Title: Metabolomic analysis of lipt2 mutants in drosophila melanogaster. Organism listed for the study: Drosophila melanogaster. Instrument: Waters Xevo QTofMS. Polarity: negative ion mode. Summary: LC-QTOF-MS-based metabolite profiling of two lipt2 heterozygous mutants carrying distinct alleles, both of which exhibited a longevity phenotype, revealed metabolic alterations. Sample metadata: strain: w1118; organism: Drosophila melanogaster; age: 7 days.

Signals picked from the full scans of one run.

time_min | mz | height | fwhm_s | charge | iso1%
1.79 | 128.036 | 6.9e1 | 8 | - | -
1.89 | 202.989 | 3.6e1 | 41 | - | -
2.02 | 119.035 | 2.8e1 | 52 | - | -
2.08 | 217.004 | 8.5e1 | 21 | - | -
2.17 | 112.985 | 2.6e1 | 6 | - | -
2.17 | 240.971 | 1.7e1 | 10 | - | -
2.26 | 240.975 | 1.6e1 | 3 | - | -
2.37 | 87.009 | 4.9e1 | 8 | - | -
2.38 | 87.008 | 5.7e1 | 8 | - | -
2.39 | 328.063 | 2.6e1 | 5 | - | -
2.39 | 240.974 | 1.8e1 | 4 | - | -
2.41 | 306.078 | 3.3e2 | 8 | 1 | 15
2.44 | 328.056 | 3.0e1 | 6 | - | -
2.51 | 354.056 | 2.4e1 | 10 | - | -
2.75 | 142.976 | 1.7e1 | 7 | - | -
2.79 | 118.918 | 2.3e1 | 17 | - | -
2.80 | 147.066 | 5.3e2 | 6 | 1 | 10
2.94 | 202.991 | 2.7e1 | 4 | - | -
2.97 | 142.975 | 1.9e1 | 30 | - | -
3.00 | 119.034 | 4.4e1 | 17 | - | -
3.11 | 421.078 | 3.1e1 | 4 | - | -
3.11 | 112.986 | 2.3e1 | 8 | - | -
3.16 | 156.991 | 5.2e1 | 117 | - | -
3.19 | 260.033 | 6.2e1 | 6 | - | -
3.22 | 127.000 | 5.3e1 | 11 | - | -
3.22 | 142.977 | 2.0e1 | 20 | - | -
3.37 | 119.036 | 2.8e1 | 17 | - | -
3.39 | 112.986 | 2.5e1 | 17 | - | -
3.40 | 156.989 | 5.1e1 | 11 | - | -
3.45 | 117.019 | 6.8e2 | 5 | 1 | 6
3.45 | 73.029 | 6.9e1 | 5 | - | -
3.45 | 119.034 | 3.4e1 | 25 | - | -
3.45 | 118.022 | 3.3e1 | 5 | - | -
3.45 | 99.008 | 2.1e1 | 4 | - | -
3.50 | 217.007 | 8.9e1 | 9 | - | -
3.51 | 142.974 | 1.6e1 | 6 | - | -
3.73 | 119.038 | 2.2e1 | 6 | - | -
3.79 | 202.988 | 3.8e1 | 27 | - | -
3.80 | 192.067 | 1.9e2 | 5 | - | -
3.80 | 194.084 | 4.0e1 | 4 | - | -
